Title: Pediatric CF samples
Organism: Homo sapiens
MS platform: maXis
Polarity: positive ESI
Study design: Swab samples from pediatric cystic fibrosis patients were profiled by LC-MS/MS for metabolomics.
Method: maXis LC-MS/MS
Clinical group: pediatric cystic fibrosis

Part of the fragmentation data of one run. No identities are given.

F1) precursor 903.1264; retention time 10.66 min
major (>20%) at m/z 157.118 / 175.131 / 233.172 / 244.160 / 302.209 / 389.268 / 563.378 / 679.471 / 899.678 / 900.141 / 900.651 / 901.126 / 903.119.
moderate (5-20%) at m/z 291.214.

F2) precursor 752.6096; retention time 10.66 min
major (>20%) at m/z 749.603 / 752.604.
moderate (5-20%) at m/z 131.067 / 197.130 / 310.277 / 311.287 / 339.288 / 411.365 / 461.284 / 465.345 / 619.422 / 685.476 / 750.576 / 750.683.

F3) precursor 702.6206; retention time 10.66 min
major (>20%) at m/z 309.278 / 310.281.
moderate (5-20%) at m/z 81.071 / 235.128 / 311.293 / 312.292 / 365.139 / 387.248 / 411.355 / 417.225 / 419.314 / 699.560 / 700.555.
minor (<5%) at m/z 267.264.

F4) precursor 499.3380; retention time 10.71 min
major (>20%) at m/z 499.341.
moderate (5-20%) at m/z 155.097 / 158.956 / 215.103 / 228.176 / 243.128 / 245.148 / 497.397.
minor (<5%) at m/z 167.104 / 243.157 / 244.141 / 365.061 / 441.336 / 480.168.

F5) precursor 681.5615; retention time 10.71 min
major (>20%) at m/z 337.100 / 365.134 / 366.135 / 681.562.
moderate (5-20%) at m/z 199.165 / 284.263 / 338.107 / 678.488 / 679.479.
minor (<5%) at m/z 267.115 / 401.230 / 679.519 / 679.611.

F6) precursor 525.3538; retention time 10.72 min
major (>20%) at m/z 525.350.
moderate (5-20%) at m/z 97.093 / 111.112 / 113.061 / 125.053 / 149.092 / 187.106 / 215.104 / 218.190 / 243.133 / 250.242 / 265.760 / 281.259 / 395.366.

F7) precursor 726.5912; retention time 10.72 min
major (>20%) at m/z 726.591.
moderate (5-20%) at m/z 117.087 / 317.177 / 723.563 / 724.542.
minor (<5%) at m/z 199.163 / 283.257 / 284.277 / 309.280 / 337.103 / 413.257 / 447.294 / 592.443 / 641.439.

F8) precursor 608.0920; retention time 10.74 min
major (>20%) at m/z 117.087 / 157.122 / 175.130 / 186.119 / 233.173 / 291.210 / 380.241 / 389.246 / 390.252 / 445.279 / 447.293 / 503.322 / 505.335 / 605.491.

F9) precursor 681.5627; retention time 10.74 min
major (>20%) at m/z 337.102 / 365.135 / 366.138 / 681.560.
moderate (5-20%) at m/z 261.108 / 283.259 / 338.103 / 679.562.
minor (<5%) at m/z 199.164 / 267.119 / 367.138 / 679.490.

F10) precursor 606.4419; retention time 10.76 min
major (>20%) at m/z 115.072 / 117.087 / 175.130 / 233.170 / 371.236 / 389.246 / 447.294 / 448.293 / 467.310 / 505.337 / 506.331 / 563.377 / 603.454 / 604.430.

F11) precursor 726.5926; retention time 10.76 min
major (>20%) at m/z 726.591.
moderate (5-20%) at m/z 147.114 / 723.530 / 723.563.
minor (<5%) at m/z 113.051 / 201.128 / 285.270 / 291.211 / 387.231 / 389.251 / 505.327 / 525.365 / 679.452 / 724.580.

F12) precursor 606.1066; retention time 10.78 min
major (>20%) at m/z 117.088 / 175.130 / 233.173 / 244.162 / 291.215 / 319.180 / 389.250 / 409.267 / 447.295 / 448.291 / 503.317 / 505.335 / 563.372 / 603.445.

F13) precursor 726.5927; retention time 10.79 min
major (>20%) at m/z 726.592.
moderate (5-20%) at m/z 317.207 / 723.569 / 724.557.
minor (<5%) at m/z 247.133 / 284.268 / 305.865 / 371.242 / 383.222 / 397.375 / 469.284 / 506.341 / 554.384 / 724.506.

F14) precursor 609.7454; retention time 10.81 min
major (>20%) at m/z 117.087 / 175.129 / 186.123 / 389.249 / 447.291 / 505.330 / 563.375 / 609.741.
moderate (5-20%) at m/z 233.167 / 409.263 / 467.310 / 496.323 / 496.829 / 561.357.

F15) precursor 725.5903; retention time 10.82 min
major (>20%) at m/z 725.589.
moderate (5-20%) at m/z 283.261 / 284.260 / 723.574.
minor (<5%) at m/z 197.117 / 262.251 / 285.267 / 371.243 / 409.767 / 471.309 / 563.361 / 588.536 / 722.513 / 723.526.

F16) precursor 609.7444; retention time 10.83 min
major (>20%) at m/z 233.171 / 389.252 / 447.293 / 505.330 / 563.376 / 607.459 / 609.747.
moderate (5-20%) at m/z 117.088 / 175.130 / 186.121 / 291.214 / 331.212 / 409.266 / 564.369.

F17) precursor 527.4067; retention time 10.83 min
major (>20%) at m/z 243.133 / 527.407.
moderate (5-20%) at m/z 90.968 / 106.073 / 133.086 / 145.095 / 153.086 / 164.918 / 175.108 / 182.133 / 241.119 / 525.365 / 525.410.
minor (<5%) at m/z 227.195.

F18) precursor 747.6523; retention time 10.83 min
major (>20%) at m/z 309.276 / 310.280.
moderate (5-20%) at m/z 311.289 / 744.856.
minor (<5%) at m/z 263.257 / 745.567 / 747.652.

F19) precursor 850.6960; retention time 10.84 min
major (>20%) at m/z 307.261 / 309.273 / 323.253 / 847.623 / 847.663 / 848.647 / 850.691.
moderate (5-20%) at m/z 177.104 / 199.143 / 283.261 / 284.261 / 324.255 / 333.280 / 645.434.

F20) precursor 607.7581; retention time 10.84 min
major (>20%) at m/z 117.087 / 157.120 / 175.131 / 215.141 / 233.171 / 244.163 / 313.196 / 389.250 / 447.290 / 467.814 / 503.316 / 505.333 / 563.372 / 564.375.

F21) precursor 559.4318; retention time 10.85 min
major (>20%) at m/z 275.159.
moderate (5-20%) at m/z 261.141 / 276.161 / 303.187 / 559.434.
minor (<5%) at m/z 262.145.

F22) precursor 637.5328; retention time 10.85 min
major (>20%) at m/z 637.536.
moderate (5-20%) at m/z 125.098 / 149.129 / 167.104 / 292.198 / 299.163 / 325.196 / 326.192 / 327.198 / 337.104 / 338.109 / 365.136 / 635.509.
minor (<5%) at m/z 199.166.

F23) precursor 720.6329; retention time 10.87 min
major (>20%) at m/z 283.261.
moderate (5-20%) at m/z 284.262 / 307.259.
minor (<5%) at m/z 720.629.

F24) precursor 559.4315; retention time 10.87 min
major (>20%) at m/z 275.160 / 559.433.
moderate (5-20%) at m/z 261.141 / 276.164 / 301.173.

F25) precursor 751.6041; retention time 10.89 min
major (>20%) at m/z 751.605.
moderate (5-20%) at m/z 309.279 / 310.279 / 311.286.
minor (<5%) at m/z 227.192 / 275.197 / 337.100 / 411.376 / 463.340 / 747.639 / 748.530 / 748.582 / 749.528 / 749.605.

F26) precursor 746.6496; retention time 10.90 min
major (>20%) at m/z 309.277 / 310.280.
moderate (5-20%) at m/z 262.250 / 311.292 / 744.841.
minor (<5%) at m/z 263.254 / 746.640.

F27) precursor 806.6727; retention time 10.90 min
major (>20%) at m/z 283.262 / 307.262 / 308.265 / 323.256.
moderate (5-20%) at m/z 135.115 / 177.109 / 207.139 / 223.166 / 309.273 / 324.259 / 802.605 / 803.544 / 803.594 / 804.615.

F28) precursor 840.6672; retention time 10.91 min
major (>20%) at m/z 227.198 / 228.201 / 283.264 / 840.666.
moderate (5-20%) at m/z 201.123 / 217.194 / 260.221 / 337.100 / 563.368 / 836.643 / 837.617 / 837.701 / 838.627 / 838.691.

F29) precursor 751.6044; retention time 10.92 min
major (>20%) at m/z 751.603.
moderate (5-20%) at m/z 227.196 / 309.279 / 310.284 / 311.291.
minor (<5%) at m/z 111.049 / 283.168 / 337.100 / 396.371 / 411.358 / 465.332 / 748.484 / 749.529 / 749.604.

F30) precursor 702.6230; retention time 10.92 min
major (>20%) at m/z 309.275.
moderate (5-20%) at m/z 310.280 / 311.291 / 312.303 / 365.137 / 417.226.
minor (<5%) at m/z 387.252 / 699.531 / 700.561.

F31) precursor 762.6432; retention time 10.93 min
major (>20%) at m/z 283.261.
moderate (5-20%) at m/z 284.264 / 307.262.
minor (<5%) at m/z 337.099.

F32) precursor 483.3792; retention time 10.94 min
major (>20%) at m/z 227.138 / 228.140 / 483.380.
moderate (5-20%) at m/z 96.050 / 115.052 / 121.040 / 145.095 / 149.063 / 177.080 / 181.077 / 337.097 / 480.240 / 481.369.
minor (<5%) at m/z 394.429.

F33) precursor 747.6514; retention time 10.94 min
major (>20%) at m/z 309.276 / 310.280.
moderate (5-20%) at m/z 311.284 / 745.172 / 745.506.
minor (<5%) at m/z 744.849 / 745.547 / 745.837 / 747.650.

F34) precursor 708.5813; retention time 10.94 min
major (>20%) at m/z 365.136 / 366.132 / 708.582.
moderate (5-20%) at m/z 95.082 / 147.114 / 233.170 / 309.281 / 310.281 / 311.288 / 312.295 / 642.485.
minor (<5%) at m/z 253.210 / 395.257 / 705.493.

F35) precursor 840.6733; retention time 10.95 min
major (>20%) at m/z 227.199 / 840.668.
moderate (5-20%) at m/z 177.109 / 228.201 / 229.207 / 283.256 / 381.313 / 438.285 / 563.372 / 670.479 / 783.895 / 836.597 / 837.612 / 838.668.

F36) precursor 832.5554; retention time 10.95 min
major (>20%) at m/z 309.276 / 764.563 / 765.560.
moderate (5-20%) at m/z 263.197 / 310.280 / 313.193 / 365.132 / 489.374 / 547.414 / 549.434 / 766.581 / 829.558 / 829.642 / 830.585.

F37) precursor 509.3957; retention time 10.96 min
major (>20%) at m/z 227.141 / 282.278 / 365.141.
moderate (5-20%) at m/z 107.082 / 152.080 / 228.139 / 229.157 / 269.017 / 381.314 / 506.372 / 507.334.

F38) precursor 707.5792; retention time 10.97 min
major (>20%) at m/z 365.133 / 707.576.
moderate (5-20%) at m/z 309.275 / 310.277 / 311.291 / 366.136.
minor (<5%) at m/z 123.071 / 191.173 / 227.201 / 312.297 / 367.143 / 448.321 / 705.558.

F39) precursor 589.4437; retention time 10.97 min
major (>20%) at m/z 305.172 / 589.441.
moderate (5-20%) at m/z 85.064 / 153.091 / 217.115 / 283.267 / 303.156 / 306.176 / 307.178 / 319.189 / 333.200 / 587.422 / 587.476 / 587.539.

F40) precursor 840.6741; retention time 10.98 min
major (>20%) at m/z 227.199 / 840.671.
moderate (5-20%) at m/z 283.260 / 293.213 / 335.212 / 365.131 / 422.281 / 438.281 / 561.336 / 562.398 / 682.628 / 795.564 / 837.624 / 838.602.

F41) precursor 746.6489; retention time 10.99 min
major (>20%) at m/z 309.274.
moderate (5-20%) at m/z 262.250 / 263.255 / 310.279 / 311.288 / 744.842 / 746.647.
minor (<5%) at m/z 737.503 / 744.555.

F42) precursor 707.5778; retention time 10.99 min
major (>20%) at m/z 365.133 / 707.576.
moderate (5-20%) at m/z 227.201 / 310.280 / 311.288 / 366.138.
minor (<5%) at m/z 309.278 / 312.292 / 385.230 / 427.203 / 705.534.

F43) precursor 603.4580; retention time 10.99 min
major (>20%) at m/z 319.186 / 603.458.
moderate (5-20%) at m/z 317.170 / 320.188 / 601.449.
minor (<5%) at m/z 365.134 / 397.371 / 447.287 / 563.378.

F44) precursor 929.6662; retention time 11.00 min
major (>20%) at m/z 115.071 / 157.117 / 175.130 / 185.112 / 215.153 / 233.174 / 273.184 / 291.215 / 349.260 / 679.455 / 926.687 / 927.190 / 927.663 / 929.663.

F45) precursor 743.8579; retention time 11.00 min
major (>20%) at m/z 309.277 / 562.516 / 724.568.
moderate (5-20%) at m/z 117.088 / 157.118 / 175.129 / 233.169 / 262.248 / 291.213 / 310.280 / 545.514 / 563.519 / 725.569 / 741.566.

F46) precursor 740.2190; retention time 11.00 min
major (>20%) at m/z 115.072 / 117.087 / 157.118 / 175.129 / 215.143 / 233.177 / 262.252 / 291.214 / 447.290 / 505.341 / 544.504 / 562.514 / 724.566 / 725.575.

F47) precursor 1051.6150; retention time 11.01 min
major (>20%) at m/z 1049.601 / 1051.615.
moderate (5-20%) at m/z 453.025 / 640.234.
minor (<5%) at m/z 133.085 / 263.194 / 337.108 / 393.240 / 454.031 / 509.088 / 528.110 / 584.153 / 641.228 / 696.278.

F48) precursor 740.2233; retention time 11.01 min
major (>20%) at m/z 115.070 / 117.087 / 175.131 / 233.172 / 244.165 / 262.249 / 291.213 / 447.294 / 544.506 / 562.513 / 563.378 / 621.408 / 724.576 / 737.506.

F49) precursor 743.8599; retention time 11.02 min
major (>20%) at m/z 117.087 / 157.117 / 175.131 / 233.171 / 309.278 / 544.505 / 562.517 / 621.411 / 679.465.
moderate (5-20%) at m/z 186.120 / 447.290 / 505.332 / 563.379 / 741.574.

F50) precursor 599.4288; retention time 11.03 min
major (>20%) at m/z 319.185 / 443.349.
moderate (5-20%) at m/z 151.106 / 179.108 / 201.085 / 205.076 / 205.092 / 283.255 / 341.205 / 411.355 / 444.350 / 485.356 / 597.437 / 599.422.

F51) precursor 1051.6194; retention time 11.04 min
major (>20%) at m/z 1049.609 / 1051.618.
moderate (5-20%) at m/z 453.025 / 1049.688.
minor (<5%) at m/z 394.239 / 454.035 / 486.220 / 509.096 / 517.425 / 826.410 / 849.702 / 894.683 / 1030.738 / 1048.730.

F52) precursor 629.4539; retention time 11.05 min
major (>20%) at m/z 233.072 / 283.261 / 319.190 / 371.252 / 389.250 / 438.787 / 447.296 / 505.330 / 563.375 / 621.423.
moderate (5-20%) at m/z 307.259 / 325.197 / 496.336 / 627.487.

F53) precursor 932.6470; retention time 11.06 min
major (>20%) at m/z 117.087 / 157.116 / 186.121 / 233.172 / 244.164 / 273.183 / 302.204 / 621.415 / 929.169 / 929.661 / 930.173 / 930.656 / 931.138 / 932.645.

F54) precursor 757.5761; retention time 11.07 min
major (>20%) at m/z 445.237 / 753.614 / 757.578.
moderate (5-20%) at m/z 137.129 / 216.925 / 227.196 / 228.203 / 307.261 / 323.255 / 324.259 / 446.235 / 754.612 / 755.559 / 755.597.

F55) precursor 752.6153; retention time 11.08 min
major (>20%) at m/z 227.198 / 752.611.
moderate (5-20%) at m/z 228.203 / 311.287 / 312.286 / 469.281 / 749.589 / 750.556.
minor (<5%) at m/z 227.248 / 471.315.

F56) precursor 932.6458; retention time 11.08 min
major (>20%) at m/z 117.087 / 175.131 / 186.121 / 244.162 / 273.184 / 302.204 / 679.460 / 737.503 / 929.163 / 929.668 / 930.170 / 930.662 / 931.138 / 932.648.

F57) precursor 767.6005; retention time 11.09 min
major (>20%) at m/z 283.260 / 284.263 / 764.567 / 765.584 / 767.600.
moderate (5-20%) at m/z 135.077 / 307.258 / 308.264 / 465.375 / 570.522 / 745.172 / 763.608 / 764.610 / 764.674.

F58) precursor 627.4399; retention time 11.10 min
major (>20%) at m/z 117.087 / 175.130 / 186.122 / 233.170 / 291.216 / 389.251 / 438.287 / 447.290 / 503.315 / 505.335 / 563.377 / 621.418 / 624.473 / 625.477.

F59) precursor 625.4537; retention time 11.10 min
major (>20%) at m/z 117.087 / 157.119 / 175.129 / 233.171 / 291.219 / 313.201 / 380.238 / 389.248 / 447.287 / 505.334 / 506.334 / 563.371 / 621.414 / 623.470.

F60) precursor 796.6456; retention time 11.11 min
major (>20%) at m/z 227.198 / 796.637.
moderate (5-20%) at m/z 115.071 / 117.087 / 175.128 / 228.201 / 233.174 / 621.411.
minor (<5%) at m/z 309.277 / 485.289 / 505.336 / 563.372.

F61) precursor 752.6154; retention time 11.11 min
major (>20%) at m/z 227.198 / 752.609.
moderate (5-20%) at m/z 228.198 / 311.294 / 411.358 / 749.569 / 750.594.
minor (<5%) at m/z 310.280.

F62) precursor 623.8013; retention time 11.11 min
major (>20%) at m/z 115.072 / 117.087 / 157.120 / 175.128 / 211.089 / 233.171 / 291.213 / 389.250 / 447.290 / 448.293 / 505.334 / 563.370 / 621.422 / 621.535.

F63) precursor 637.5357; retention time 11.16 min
major (>20%) at m/z 635.519 / 637.534.
moderate (5-20%) at m/z 283.258 / 284.262 / 325.198 / 337.102 / 635.464.
minor (<5%) at m/z 105.068 / 125.093 / 225.105 / 327.217 / 357.203 / 365.131 / 634.518.

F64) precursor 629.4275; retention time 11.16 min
major (>20%) at m/z 117.087 / 175.129 / 186.120 / 233.174 / 283.261 / 389.249 / 409.268 / 447.290 / 467.307 / 505.332 / 563.374 / 621.418 / 622.417 / 629.423.

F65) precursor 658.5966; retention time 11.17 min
major (>20%) at m/z 309.275 / 310.280.
moderate (5-20%) at m/z 195.122 / 311.293 / 345.239 / 403.241 / 655.519.
minor (<5%) at m/z 312.301 / 589.429 / 656.480.

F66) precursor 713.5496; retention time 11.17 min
major (>20%) at m/z 713.551.
moderate (5-20%) at m/z 227.196 / 228.203 / 229.207 / 323.253 / 709.607 / 710.603 / 711.542 / 711.591.
minor (<5%) at m/z 233.072 / 262.106 / 324.262 / 401.223 / 711.475.

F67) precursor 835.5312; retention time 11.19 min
major (>20%) at m/z 365.134 / 493.383 / 494.386.
moderate (5-20%) at m/z 309.276 / 366.135.
minor (<5%) at m/z 495.391 / 833.696.

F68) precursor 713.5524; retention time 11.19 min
major (>20%) at m/z 710.579 / 713.552.
moderate (5-20%) at m/z 227.195 / 228.203 / 229.198 / 307.257 / 323.255 / 493.380 / 645.435 / 709.607 / 711.541 / 711.597.
minor (<5%) at m/z 255.232 / 419.251.

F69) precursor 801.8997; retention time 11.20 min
major (>20%) at m/z 117.086 / 157.119 / 175.128 / 233.172 / 273.190 / 337.105 / 447.288 / 493.385 / 496.330 / 621.423 / 679.464 / 796.555 / 799.568 / 799.605.

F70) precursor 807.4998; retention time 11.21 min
major (>20%) at m/z 337.103 / 493.384 / 494.387.
minor (<5%) at m/z 338.106 / 381.258 / 495.388.

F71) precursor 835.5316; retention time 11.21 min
major (>20%) at m/z 365.133 / 493.383 / 494.388.
moderate (5-20%) at m/z 366.138.
minor (<5%) at m/z 309.277 / 367.138 / 495.391.

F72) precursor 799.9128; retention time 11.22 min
major (>20%) at m/z 117.085 / 157.119 / 175.130 / 227.197 / 233.170 / 291.225 / 389.252 / 493.390 / 494.384 / 496.333 / 679.460 / 796.642 / 797.570 / 797.646.

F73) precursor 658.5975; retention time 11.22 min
major (>20%) at m/z 309.276.
moderate (5-20%) at m/z 310.281 / 311.290 / 345.201.
minor (<5%) at m/z 345.238 / 655.501 / 656.512.

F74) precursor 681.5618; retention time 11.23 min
major (>20%) at m/z 337.104 / 365.134 / 679.545 / 681.562.
moderate (5-20%) at m/z 283.261 / 284.268 / 338.106 / 366.138.
minor (<5%) at m/z 285.270 / 367.142 / 678.535.

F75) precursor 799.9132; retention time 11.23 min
major (>20%) at m/z 117.086 / 157.118 / 175.130 / 227.197 / 233.170 / 291.212 / 493.385 / 494.384 / 563.372 / 621.413 / 795.543 / 796.651 / 797.649.
moderate (5-20%) at m/z 505.333.

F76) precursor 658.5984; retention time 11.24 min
major (>20%) at m/z 309.276 / 310.280.
moderate (5-20%) at m/z 131.071 / 195.121 / 233.073 / 311.288 / 345.203 / 365.140 / 656.505.
minor (<5%) at m/z 249.104 / 403.257 / 656.560.

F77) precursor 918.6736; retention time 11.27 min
major (>20%) at m/z 153.130 / 157.118 / 175.130 / 185.115 / 233.173 / 291.215 / 563.377 / 661.441 / 852.610 / 914.638 / 914.756 / 915.724 / 916.621 / 917.131.

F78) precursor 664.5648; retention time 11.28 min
major (>20%) at m/z 227.198 / 228.202 / 664.559.
moderate (5-20%) at m/z 365.132 / 661.477.
minor (<5%) at m/z 599.448.

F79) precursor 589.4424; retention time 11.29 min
major (>20%) at m/z 283.259 / 303.190 / 333.199 / 587.428 / 589.439.
moderate (5-20%) at m/z 159.109 / 259.166 / 275.127 / 275.160 / 309.278 / 339.323 / 365.127 / 531.363 / 545.404.

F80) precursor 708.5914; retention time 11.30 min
major (>20%) at m/z 227.198 / 365.135 / 708.581.
moderate (5-20%) at m/z 228.201 / 366.138.

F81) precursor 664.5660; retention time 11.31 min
major (>20%) at m/z 227.198 / 664.559.
moderate (5-20%) at m/z 228.200 / 365.138 / 383.216.

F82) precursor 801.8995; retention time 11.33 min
major (>20%) at m/z 115.072 / 117.089 / 157.118 / 175.126 / 215.141 / 233.174 / 389.251 / 447.291 / 448.294 / 505.329 / 621.417 / 795.539 / 799.555 / 799.625.

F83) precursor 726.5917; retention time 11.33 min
major (>20%) at m/z 723.576 / 724.581 / 726.596.
moderate (5-20%) at m/z 83.056 / 109.063 / 117.081 / 193.192 / 263.250 / 283.260 / 309.272 / 322.193 / 337.101 / 427.299 / 707.638.

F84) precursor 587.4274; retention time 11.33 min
major (>20%) at m/z 283.260 / 284.261 / 303.193 / 585.448 / 587.424.
moderate (5-20%) at m/z 133.099 / 209.112 / 227.178 / 273.143 / 275.161 / 304.197 / 329.204 / 333.198 / 337.104.

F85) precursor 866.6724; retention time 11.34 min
major (>20%) at m/z 863.668 / 866.666.
moderate (5-20%) at m/z 147.117 / 226.948 / 297.279 / 301.168 / 339.314 / 345.190 / 534.391 / 580.415 / 734.674 / 797.558 / 864.599 / 864.721.

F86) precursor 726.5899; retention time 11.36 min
major (>20%) at m/z 262.252 / 723.567 / 724.568 / 726.592.
moderate (5-20%) at m/z 201.124 / 253.137 / 261.116 / 284.276 / 309.275 / 310.277 / 331.190 / 548.534 / 643.466 / 723.512.

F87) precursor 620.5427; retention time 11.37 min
major (>20%) at m/z 227.198.
moderate (5-20%) at m/z 211.090 / 228.200 / 307.182.
minor (<5%) at m/z 319.184 / 320.185.

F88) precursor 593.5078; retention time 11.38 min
major (>20%) at m/z 311.197 / 591.452 / 591.490 / 593.504.
moderate (5-20%) at m/z 123.114 / 133.124 / 157.092 / 201.123 / 207.133 / 279.225 / 312.203 / 337.095 / 365.139 / 590.482.

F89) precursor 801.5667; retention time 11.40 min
major (>20%) at m/z 115.071 / 117.086 / 157.120 / 175.129 / 186.123 / 215.141 / 233.172 / 273.186 / 505.342 / 563.371 / 679.455 / 737.502 / 795.550 / 799.588.

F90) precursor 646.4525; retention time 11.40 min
major (>20%) at m/z 115.071 / 175.129 / 186.118 / 337.100 / 389.248 / 429.281 / 438.290 / 505.330 / 563.374 / 564.372 / 621.412 / 622.432 / 643.487 / 644.484.

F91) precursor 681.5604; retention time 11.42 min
major (>20%) at m/z 337.101 / 365.134 / 681.563.
moderate (5-20%) at m/z 283.259 / 338.107 / 361.232 / 366.134 / 401.230 / 679.543.
minor (<5%) at m/z 284.261 / 285.265.
